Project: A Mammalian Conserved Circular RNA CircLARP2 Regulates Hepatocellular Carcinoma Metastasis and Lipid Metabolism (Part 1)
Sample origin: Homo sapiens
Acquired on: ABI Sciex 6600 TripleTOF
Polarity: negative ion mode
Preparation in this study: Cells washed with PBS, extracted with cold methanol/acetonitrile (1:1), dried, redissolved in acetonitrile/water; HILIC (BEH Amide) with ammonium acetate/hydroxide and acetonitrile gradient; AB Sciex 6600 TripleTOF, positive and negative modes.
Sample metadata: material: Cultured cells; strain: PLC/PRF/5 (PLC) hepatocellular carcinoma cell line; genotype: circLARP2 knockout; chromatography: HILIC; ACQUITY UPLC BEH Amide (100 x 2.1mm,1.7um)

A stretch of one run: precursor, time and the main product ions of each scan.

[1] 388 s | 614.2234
# mz,rel. int.
140.0135,11
152.9939,4
214.0452,100
451.0764,2
614.2150,16

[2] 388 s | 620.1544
# mz,rel. int.
134.0512,19
142.0510,6
152.9904,6
214.0472,100
248.0680,6
383.1044,75
384.1116,6
405.0774,6
405.0944,6
451.0883,6
614.2115,25
614.2846,6
614.3055,6
615.2078,6
620.1493,25

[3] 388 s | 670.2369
# mz,rel. int.
212.1007,5
214.0493,16
299.0871,11
383.1181,22
415.1792,22
415.1992,11
433.1844,100
536.1094,5
614.2150,5
620.1633,11
670.2435,5

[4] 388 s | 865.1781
# mz,rel. int.
155.0621,11
214.0452,11
299.0822,11
313.1510,11
391.0883,56
415.1649,11
433.1873,34
433.2137,22
451.0883,22
613.0698,11
620.1423,11
628.0932,11
628.1531,22
649.0205,11
649.0455,11
670.1561,11
710.0770,22
710.1107,11
865.1740,100

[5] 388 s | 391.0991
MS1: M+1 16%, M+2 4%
# mz,rel. int.
78.9589,14
93.0478,5
137.0334,3
140.0152,26
152.9956,17
154.0611,68
214.0493,100

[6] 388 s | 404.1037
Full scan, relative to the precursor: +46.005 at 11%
# mz,rel. int.
59.0158,2
61.9873,77
78.9564,5
93.0397,2
100.0382,2
136.0499,2
137.0351,2
140.0118,23
144.0745,2
153.0008,10
154.0594,69
176.0418,2
177.0275,2
183.0778,7
214.0493,100
249.9460,2
322.0329,2
391.0939,2

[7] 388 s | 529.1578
# mz,rel. int.
96.0041,4
96.0123,11
101.0216,4
119.0276,4
153.0617,4
154.0611,4
179.0468,18
179.0581,11
197.0541,7
200.0557,4
202.0581,4
202.0721,4
205.0531,11
212.0966,15
213.1067,7
214.0431,7
247.0665,4
277.0759,4
295.1368,32
299.0701,4
299.0822,7
307.0862,7
313.1535,11
331.0824,4
349.0875,7
367.1007,7
374.9007,4
409.1117,7
415.1763,4
433.1698,4
439.1003,7
451.1271,4
469.0990,4
469.1324,7
529.1535,100

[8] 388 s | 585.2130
# mz,rel. int.
117.0142,6
154.0454,6
187.0672,11
187.0825,11
212.1069,6
214.0431,17
289.0659,6
295.1417,6
310.0976,11
313.1510,6
321.1232,11
321.1383,6
332.1059,6
348.0958,6
349.0875,11
378.1343,6
392.1116,6
408.1630,100
409.1657,11
429.9909,6
430.1191,6
430.1483,17
485.9030,6
529.1535,11
529.1761,11
530.1430,6

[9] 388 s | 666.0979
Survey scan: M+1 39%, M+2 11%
# mz,rel. int.
78.9589,3
110.9822,6
110.9881,6
111.0133,6
134.0447,3
210.9930,6
214.0410,3
287.0150,6
305.0066,3
328.0418,13
337.0380,16
337.0535,9
346.0435,6
366.9634,3
398.9890,3
408.0069,6
413.0746,3
451.0793,3
495.9308,3
522.0342,3
522.0471,3
554.0767,3
554.0899,3
591.0464,3
605.0178,3
634.0339,6
634.0622,16
635.0462,3
666.0992,100

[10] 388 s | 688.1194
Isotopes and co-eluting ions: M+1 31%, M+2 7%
# mz,rel. int.
111.0192,9
214.0472,72
215.0434,3
337.0406,15
337.0561,9
451.0823,100
634.0516,9
666.0992,12
666.1354,3
667.0533,3

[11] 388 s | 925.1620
# mz,rel. int.
140.0118,4
214.0452,17
214.0575,8
451.0734,51
452.0766,4
634.0657,4
666.0775,4
666.1246,8
688.0469,8
688.0654,4
688.0948,13
865.9843,4
925.1533,100

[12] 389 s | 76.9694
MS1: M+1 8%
# mz,rel. int.
59.9728,100

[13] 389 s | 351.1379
# mz,rel. int.
59.0115,12
93.0438,12
108.0575,12
136.0484,24
154.0595,100

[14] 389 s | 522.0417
# mz,rel. int.
78.9577,100
96.9703,40
96.9758,20
134.0481,60
140.0036,20
154.0647,40
174.9734,60
179.0526,20
211.0013,40
214.0145,20
214.0453,40
256.0858,20
272.9539,20
289.0016,20
328.0293,20
346.0464,60
372.1635,20
424.0591,40
426.0232,20
442.0707,20

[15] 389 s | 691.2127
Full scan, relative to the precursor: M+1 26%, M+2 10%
# mz,rel. int.
111.0133,12
134.0367,6
134.0464,12
210.9973,6
214.0412,6
287.0009,12
305.0142,12
305.0338,12
328.0395,17
328.0623,6
346.0673,12
349.0982,23
384.9826,6
499.0308,6
522.0314,17
522.0507,12
631.1823,12
634.0697,100
635.0679,17
635.0998,6

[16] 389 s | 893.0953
# mz,rel. int.
111.0178,7
328.0395,7
634.0414,7
634.0803,21
635.0785,7
656.0453,52
691.1691,7
691.1987,34
691.2282,7
692.1484,7
692.1964,7
692.2371,7
832.9208,7
833.0060,7
833.1195,7
833.9593,7
893.1085,100

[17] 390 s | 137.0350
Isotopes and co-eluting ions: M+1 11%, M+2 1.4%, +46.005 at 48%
# mz,rel. int.
93.0343,100

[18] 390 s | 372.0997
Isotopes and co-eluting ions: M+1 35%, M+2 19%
# mz,rel. int.
75.0067,5
110.0723,5
136.0484,4
137.0352,7
145.0968,4
154.0595,100
155.0640,4
159.0241,4
176.0401,5
195.0514,27

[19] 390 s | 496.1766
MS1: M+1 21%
# mz,rel. int.
154.0630,100

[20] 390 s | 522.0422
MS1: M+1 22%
# mz,rel. int.
78.9565,6
96.9730,4
134.0513,8
137.0286,4
154.0612,100
158.9231,4
192.9904,4
210.9993,4
221.0689,4
328.0420,4
346.0542,9
408.0015,6
424.0678,6
442.0825,4
522.0378,4

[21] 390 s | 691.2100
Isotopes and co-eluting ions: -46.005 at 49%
# mz,rel. int.
154.0612,8
211.0013,4
328.0369,4
408.0214,4
409.1177,4
426.0232,4
442.0529,4
454.1917,4
631.1329,4
631.1788,4
631.2176,4
691.2097,100

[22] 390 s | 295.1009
# mz,rel. int.
59.0126,4
67.0310,7
71.0268,4
72.0071,7
74.0218,4
80.0351,7
81.0388,4
91.0298,4
93.0465,100
108.0530,7
110.0677,4
118.0546,7
136.0450,7
137.0350,11
154.0611,39
162.0541,4
179.0768,7

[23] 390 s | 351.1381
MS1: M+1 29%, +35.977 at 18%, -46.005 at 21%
# mz,rel. int.
59.0115,8
93.0451,16
116.0540,8
131.0793,16
134.0447,39
136.0515,8
137.0350,16
154.0629,100
176.0474,16
188.9302,8
200.0398,8

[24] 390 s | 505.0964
# mz,rel. int.
111.0577,9
119.0307,9
134.0447,100
154.0629,45
155.0481,27
179.0374,9
258.0388,9
284.1299,9
328.0316,36
328.0392,71
461.1562,9
505.1037,9

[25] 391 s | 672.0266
# mz,rel. int.
111.0221,24
134.0447,16
305.0041,16
328.0570,24
375.0639,8
407.9955,8
426.0170,8
462.0378,8
462.0559,8
521.0009,8
522.0406,24
522.0599,8
536.9719,8
575.7604,8
629.0267,8
653.9949,8
656.0412,51
669.9160,8
672.0307,100

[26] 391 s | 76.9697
# mz,rel. int.
59.9663,100
59.9739,50
76.9689,100

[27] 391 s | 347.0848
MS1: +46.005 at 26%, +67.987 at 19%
# mz,rel. int.
72.0035,5
78.9564,5
89.0247,5
93.0465,10
110.0707,10
137.0383,5
154.0611,100
155.0446,5
161.0540,5
176.0455,5
180.0710,5
210.9930,5
262.8758,5

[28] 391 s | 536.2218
# mz,rel. int.
137.0350,5
154.0664,100
193.0313,5
194.0458,5
194.0575,5
195.0453,10
195.0630,10
261.0950,5
274.0249,5
351.1330,15
359.1723,15

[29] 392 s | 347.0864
# mz,rel. int.
59.0136,6
78.9564,13
110.0722,13
111.0266,6
137.0367,13
145.0966,13
154.0594,100
158.1251,13
204.9666,6

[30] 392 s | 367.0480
# mz,rel. int.
59.0136,50
74.0206,25
118.0455,50
154.0594,100
155.0586,25
155.0691,25
157.0597,25
165.9608,50
167.9889,25
185.9905,25
187.0422,50
198.0099,25
204.9103,50
205.0431,25
205.0551,25
213.9978,25
238.1222,25
258.0027,25
277.0688,75
307.0763,25
